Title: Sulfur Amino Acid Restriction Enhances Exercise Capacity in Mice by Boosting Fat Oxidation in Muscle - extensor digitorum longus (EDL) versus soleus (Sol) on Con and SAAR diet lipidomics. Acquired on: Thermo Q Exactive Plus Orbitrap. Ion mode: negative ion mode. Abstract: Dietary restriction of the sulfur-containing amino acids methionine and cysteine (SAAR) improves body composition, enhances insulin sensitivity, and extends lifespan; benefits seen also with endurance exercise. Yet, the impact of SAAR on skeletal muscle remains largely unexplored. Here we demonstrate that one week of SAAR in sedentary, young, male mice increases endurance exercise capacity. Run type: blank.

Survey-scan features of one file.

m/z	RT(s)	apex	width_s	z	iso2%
266.104	451	2.2e4	13	-	-
301.239	451	2.1e4	29	-	-
519.296	452	5.7e4	12	-	-
208.098	452	3.9e4	22	-	-
265.181	452	3.4e4	42	-	-
563.304	452	2.8e4	13	-	-
620.118	452	2.5e4	7	-	-
446.276	452	2.4e4	17	-	-
622.114	452	2.3e4	7	-	-
402.323	453	5.5e4	15	-	-
426.322	453	2.8e4	29	-	-
233.119	453	2.7e4	89	-	-
743.345	453	2.4e4	7	-	-
382.297	453	2.2e4	10	-	-
475.262	455	5.3e4	12	-	-
453.322	455	3.9e4	41	-	-
444.406	455	3.5e4	9	-	-
817.417	455	2.8e4	9	-	-
387.275	456	4.6e4	13	-	-
467.338	456	3.8e4	54	-	-
321.220	456	2.9e4	10	-	-
555.391	456	2.5e4	49	-	-
346.260	456	2.1e4	7	-	-
253.124	456	1.7e4	9	-	-
263.165	458	5.4e4	62	-	-
895.564	458	3.3e4	6	-	-
491.350	458	3.0e4	9	-	-
511.364	458	2.9e4	70	-	-
319.771	458	2.8e4	176	-	-
494.324	458	2.7e4	9	-	-
283.080	458	2.7e4	23	-	-
481.354	458	2.7e4	57	-	-
255.693	458	2.0e4	13	-	-
569.406	458	1.8e4	10	-	-
343.176	458	1.8e4	12	-	-
222.077	459	5.3e4	29	-	-
411.242	459	4.9e4	12	-	-
378.157	459	4.3e4	9	-	-
402.359	459	3.9e4	12	-	-
385.308	459	3.4e4	9	-	-
252.124	459	3.0e4	13	-	-
847.429	459	3.0e4	9	-	-
321.768	459	2.5e4	160	-	-
499.149	459	2.4e4	10	-	-
416.375	459	2.3e4	6	-	-
238.913	459	1.8e4	142	-	-
809.391	461	6.2e4	9	1	-
851.539	461	4.9e4	7	-	-
497.349	461	3.8e4	54	-	-
571.194	461	3.2e4	15	-	-
423.312	461	3.0e4	30	-	-
357.301	461	2.0e4	16	-	-
339.181	461	1.7e4	12	-	-
567.391	461	1.6e4	25	-	-
315.197	462	2.9e4	26	-	-
502.149	462	2.7e4	7	-	-
261.892	462	2.4e4	178	-	-
316.833	462	2.2e4	146	-	-
351.254	462	2.2e4	41	-	-
877.477	462	2.1e4	7	-	-
257.689	462	1.9e4	7	-	-
451.307	462	1.7e4	14	-	-
299.829	462	1.6e4	10	-	-
321.876	462	1.6e4	10	-	-
465.146	462	1.5e4	12	-	-
214.153	462	1.4e4	10	-	-
451.151	464	5.9e4	13	-	-
807.514	464	5.1e4	10	1	-
263.772	464	2.4e4	17	-	-
389.181	464	2.0e4	36	-	-
301.130	464	1.6e4	139	-	-
365.270	465	5.0e4	19	-	-
499.365	465	3.1e4	51	-	-
541.375	465	2.7e4	55	-	-
493.970	465	2.3e4	6	-	-
513.380	465	2.2e4	59	-	-
301.826	465	1.5e4	16	-	-
371.281	467	5.4e4	36	-	-
405.250	467	2.9e4	10	-	-
763.488	468	6.2e4	7	1	-
520.385	468	2.9e4	9	-	-
502.375	469	3.6e4	7	-	-
234.125	469	2.5e4	39	-	-
585.345	469	2.4e4	7	-	-
443.338	469	2.3e4	33	-	-
689.416	469	2.3e4	9	-	-
402.134	469	2.0e4	19	-	-
719.461	471	6.2e4	9	1	-
645.389	471	4.8e4	9	-	-
379.248	471	3.0e4	35	-	-
379.083	471	2.3e4	143	-	-
220.873	471	2.3e4	156	-	-
327.145	471	1.6e4	149	-	-
315.218	471	1.5e4	10	-	-
411.312	472	6.3e4	32	-	-
339.395	472	4.1e4	10	-	-
469.354	472	3.9e4	38	-	-
403.196	472	3.3e4	29	-	-
379.286	472	2.6e4	14	-	-
437.327	472	1.9e4	7	-	-
263.994	472	1.7e4	10	-	-
527.395	472	1.7e4	16	-	-
419.208	472	1.6e4	12	-	-
333.207	472	1.6e4	17	-	-
387.203	472	1.3e4	20	-	-
303.200	474	5.0e4	14	-	-
339.000	474	4.9e4	16	-	-
428.338	474	3.1e4	23	-	-
404.151	474	2.6e4	12	-	-
371.317	474	2.5e4	12	-	-
585.210	474	2.3e4	13	-	-
245.191	474	2.1e4	9	-	-
255.693	474	1.9e4	17	-	-
513.164	474	1.6e4	10	-	-
503.206	475	5.9e4	16	1	-
307.194	475	5.5e4	16	-	-
245.925	475	5.2e4	13	-	-
675.435	475	4.3e4	9	-	-
247.922	475	4.1e4	10	-	-
309.244	475	2.4e4	13	-	-
257.688	475	1.8e4	17	-	-
364.286	475	1.6e4	10	-	-
644.404	475	1.5e4	12	-	-
339.404	477	4.3e4	15	-	-
483.370	477	3.7e4	59	-	-
539.396	477	2.7e4	44	-	-
399.155	477	2.5e4	12	-	-
463.235	477	2.1e4	29	-	-
383.317	477	2.0e4	28	-	-
455.166	477	1.3e4	7	-	-
607.425	478	3.1e4	15	-	-
457.354	478	1.9e4	23	-	-
279.197	478	1.6e4	23	-	-
731.431	480	3.5e4	9	-	-
343.285	480	3.4e4	21	-	-
451.343	480	3.1e4	26	-	-
255.955	480	1.7e4	13	-	-
359.172	480	1.6e4	129	-	-
257.953	480	1.4e4	44	-	-
286.000	480	1.3e4	108	-	-
231.124	480	1.2e4	9	-	-
455.338	481	5.6e4	45	1	-
416.318	481	3.9e4	9	-	-
655.465	481	3.5e4	12	-	-
509.385	481	1.9e4	80	-	-
499.328	481	1.3e4	7	-	-
454.291	481	1.3e4	7	-	-
336.899	481	1.1e4	10	-	-
452.294	482	4.4e4	12	-	-
495.369	482	1.6e4	55	-	-
317.213	484	2.7e4	31	-	-
233.861	484	1.6e4	131	-	-
465.359	484	1.5e4	10	-	-
597.438	484	1.3e4	54	-	-
381.301	485	4.8e4	21	-	-
483.297	485	2.9e4	10	-	-
357.149	485	2.8e4	9	-	-
363.222	487	5.3e4	12	-	-
392.258	487	2.3e4	12	-	-
351.221	487	2.1e4	7	-	-
503.323	487	1.5e4	13	-	-
253.108	487	1.4e4	101	-	-
371.172	487	1.3e4	7	-	-
525.380	488	3.4e4	42	-	-
799.010	488	2.4e4	7	-	-
309.146	488	1.8e4	18	-	-
488.323	488	1.5e4	13	-	-
331.140	488	1.4e4	34	-	-
490.995	488	1.3e4	7	-	-
437.327	488	1.2e4	15	-	-
263.890	488	1.2e4	15	-	-
383.168	488	1.0e4	12	-	-
281.140	490	1.1e4	13	-	-
214.145	490	1.1e4	19	-	-
713.508	491	2.0e4	7	-	-
329.270	491	1.8e4	21	-	-
351.254	491	1.2e4	12	-	-
471.370	491	1.2e4	21	-	-
444.909	491	1.1e4	12	-	-
203.023	491	1.0e4	19	-	-
395.247	493	2.2e4	16	-	-
431.228	493	2.2e4	39	-	-
439.273	493	1.4e4	9	-	-
327.291	493	1.3e4	15	-	-
526.384	493	1.2e4	10	-	-
287.150	493	9.3e3	19	-	-
773.392	494	3.1e4	10	1	-
430.391	494	2.5e4	10	-	-
315.197	494	2.4e4	10	-	-
249.186	494	2.0e4	10	-	-
460.083	494	1.7e4	19	-	-
381.247	494	1.5e4	21	-	-
323.151	494	1.1e4	13	-	-
498.171	496	1.2e4	24	-	-
235.858	496	1.2e4	12	-	-
238.985	497	4.5e4	10	-	-
257.155	497	4.2e4	9	-	-
222.158	497	3.9e4	16	-	-
305.176	497	2.9e4	18	-	-
527.396	497	1.2e4	22	-	-
387.203	497	1.1e4	10	-	-
312.885	497	1.1e4	16	-	-
439.343	499	3.1e4	50	1	-
234.150	499	1.9e4	10	-	-
541.411	499	1.8e4	60	-	-
261.775	499	1.1e4	12	-	-
369.128	499	1.1e4	12	-	-
328.258	500	1.7e4	10	-	-
583.422	500	1.6e4	28	-	-
489.302	500	1.4e4	9	-	-
355.177	500	1.3e4	16	-	-
314.882	500	1.3e4	70	-	-
343.140	500	1.3e4	21	-	-
331.177	500	1.0e4	15	-	-
398.982	500	9.6e3	12	-	-
395.317	502	4.3e4	25	-	-
314.115	502	2.4e4	10	-	-
407.317	502	2.3e4	18	-	-
257.688	502	1.4e4	25	-	-
255.693	502	1.4e4	25	-	-
209.082	502	1.3e4	49	-	-
263.772	502	1.1e4	31	-	-
469.854	503	1.8e4	102	-	-
455.266	503	1.8e4	13	-	-
655.944	503	1.5e4	12	-	-
555.427	503	1.4e4	16	-	-
791.382	503	1.4e4	9	-	-
237.077	503	1.3e4	10	-	-
377.231	503	1.3e4	7	-	-
371.172	503	1.2e4	10	-	-
479.256	503	1.2e4	12	-	-
336.910	503	1.0e4	13	-	-
239.060	505	5.5e4	10	-	-
413.328	505	3.7e4	18	-	-
511.401	505	3.0e4	36	-	-
224.028	505	2.7e4	10	-	-
458.067	505	1.4e4	12	-	-
337.275	506	5.9e4	12	-	-
435.297	506	3.5e4	10	-	-
225.025	506	2.6e4	12	-	-
548.417	506	2.4e4	10	-	-
456.070	506	1.6e4	12	-	-
312.263	506	1.1e4	12	-	-
235.171	508	6.3e4	15	1	-
411.348	508	5.3e4	12	-	-
453.359	508	3.1e4	36	-	-
518.407	508	2.5e4	9	-	-
299.114	508	1.3e4	34	-	-
209.119	508	1.1e4	21	-	-
271.083	508	9.8e3	16	-	-
426.323	509	1.5e4	16	-	-
423.312	509	1.3e4	16	-	-
441.359	511	4.4e4	18	1	-
433.281	511	2.3e4	15	-	-
432.051	511	2.3e4	49	-	-
421.333	511	1.3e4	10	-	-
611.454	511	1.3e4	28	-	-
271.220	511	1.1e4	9	-	-
293.140	511	1.1e4	16	-	-
438.177	511	1.0e4	13	-	-
775.622	512	5.9e4	12	-	-
409.263	512	4.0e4	10	-	-
211.171	512	2.7e4	36	-	-
276.943	512	2.4e4	182	-	-
421.294	512	2.1e4	13	-	-
751.577	512	1.9e4	15	-	-
502.130	512	1.6e4	6	-	-
271.155	512	1.3e4	83	-	-
323.005	512	1.0e4	9	-	-
489.278	514	2.6e4	13	-	-
500.133	514	1.6e4	9	-	-
453.289	515	2.5e4	9	-	-
420.289	515	2.3e4	13	-	-
523.401	515	1.6e4	63	-	-
497.316	515	1.6e4	7	-	-
467.854	515	1.1e4	24	-	-
331.846	515	1.0e4	16	-	-
494.166	517	2.4e4	7	-	-
479.255	517	1.3e4	10	-	-
499.401	517	1.3e4	28	-	-
415.234	517	1.1e4	15	-	-
541.375	517	9.9e3	13	-	-
425.364	517	9.1e3	9	-	-
301.166	518	3.5e4	10	-	-
357.156	518	1.2e4	19	-	-
214.153	518	1.0e4	33	-	-
441.252	518	9.1e3	13	-	-
534.381	520	2.2e4	9	-	-
281.140	520	1.2e4	40	-	-
245.984	520	1.0e4	16	-	-
355.322	521	4.2e4	13	-	-
205.160	521	3.3e4	22	-	-
525.416	521	2.6e4	54	-	-
493.390	521	1.5e4	30	-	-
418.902	521	1.3e4	43	-	-
483.297	521	1.3e4	18	-	-
527.256	521	1.1e4	27	-	-
343.140	521	1.0e4	19	-	-
705.962	523	1.4e4	55	-	-
314.928	523	1.3e4	21	-	-
307.157	523	1.1e4	19	-	-
323.151	523	1.0e4	30	-	-
386.198	524	4.3e4	10	-	-
665.356	524	1.8e4	101	-	-
371.172	524	1.4e4	25	-	-
247.171	524	1.2e4	25	-	-
299.006	524	9.8e3	18	-	-
497.385	526	4.7e4	18	1	-
469.030	526	3.1e4	163	-	-
688.967	526	2.0e4	107	-	-
387.203	526	2.0e4	36	-	-
681.980	526	1.6e4	63	-	-
650.950	526	1.5e4	107	-	-
721.029	526	1.1e4	7	-	-
551.033	526	1.1e4	22	-	-
292.892	526	1.1e4	15	-	-
282.252	526	1.0e4	9	-	-
203.023	526	9.4e3	12	-	-
319.228	527	3.1e4	13	-	-
333.221	527	1.6e4	13	-	-
214.145	527	1.1e4	18	-	-
221.889	527	1.0e4	13	-	-
430.054	529	3.3e4	12	-	-
432.051	529	3.1e4	10	-	-
423.348	529	2.4e4	19	-	-
429.286	529	2.3e4	21	-	-
200.174	529	2.0e4	12	-	-
225.223	529	1.5e4	7	-	-
255.691	529	1.4e4	18	-	-
241.072	529	1.2e4	15	-	-
459.296	529	1.0e4	9	-	-
208.931	529	1.0e4	19	-	-
343.177	529	9.0e3	13	-	-
391.253	530	4.1e4	12	-	-
351.216	530	3.8e4	12	-	-
489.302	530	2.4e4	10	-	-
711.009	530	2.0e4	96	-	-
692.960	530	1.5e4	54	-	-
257.949	530	1.5e4	27	-	-
490.304	530	1.4e4	10	-	-
245.984	530	1.3e4	12	-	-
498.171	530	1.2e4	37	-	-
648.954	530	1.1e4	19	-	-
339.869	530	1.0e4	33	-	-
209.119	530	8.9e3	9	-	-
410.327	532	3.3e4	10	-	-
350.307	532	1.9e4	12	-	-
278.177	532	1.8e4	18	-	-
530.370	532	1.8e4	15	-	-
327.291	532	1.3e4	16	-	-
743.381	532	1.0e4	12	-	-
434.144	532	9.5e3	19	-	-
285.098	532	9.1e3	10	-	-
487.286	533	2.9e4	12	-	-
443.386	533	2.9e4	9	-	-
386.092	533	2.2e4	12	-	-
304.935	533	1.1e4	39	-	-
527.396	533	1.1e4	18	-	-
245.140	533	1.0e4	16	-	-
223.098	533	9.2e3	24	-	-
439.380	535	5.3e4	12	1	-
459.089	535	1.1e4	21	-	-
551.432	535	1.0e4	18	-	-
567.427	536	1.9e4	57	-	-
312.255	536	1.4e4	9	-	-
435.312	536	1.4e4	19	-	-
234.872	536	1.4e4	64	-	-
219.892	536	1.1e4	18	-	-
231.124	536	1.0e4	28	-	-
200.950	538	1.1e4	21	-	-
219.950	538	1.0e4	12	-	-
506.291	539	3.8e4	12	-	-
226.932	539	1.7e4	124	-	-
581.443	539	1.5e4	34	-	-
777.629	539	1.4e4	7	-	-
475.340	539	1.3e4	12	-	-
299.114	539	1.2e4	13	-	-
753.577	539	1.1e4	10	-	-
551.033	539	1.0e4	13	-	-
275.150	539	9.0e3	24	-	-
555.427	541	1.3e4	34	-	-
336.910	541	1.2e4	24	-	-
565.448	541	1.2e4	31	-	-
250.153	541	1.1e4	7	-	-
261.135	541	1.1e4	7	-	-
401.218	541	9.4e3	16	-	-
355.286	542	5.3e4	22	1	-
397.333	542	2.9e4	21	-	-
323.260	542	2.4e4	46	-	-
460.082	542	2.4e4	33	-	-
321.244	542	2.0e4	10	-	-
299.250	542	2.0e4	18	-	-
701.334	542	1.8e4	65	-	-
646.955	542	1.4e4	34	-	-
313.079	542	1.3e4	7	-	-
554.878	542	1.1e4	19	-	-
389.182	542	1.1e4	7	-	-
239.060	544	3.3e4	13	-	-
458.086	544	2.4e4	43	-	-
481.390	544	2.4e4	24	-	-
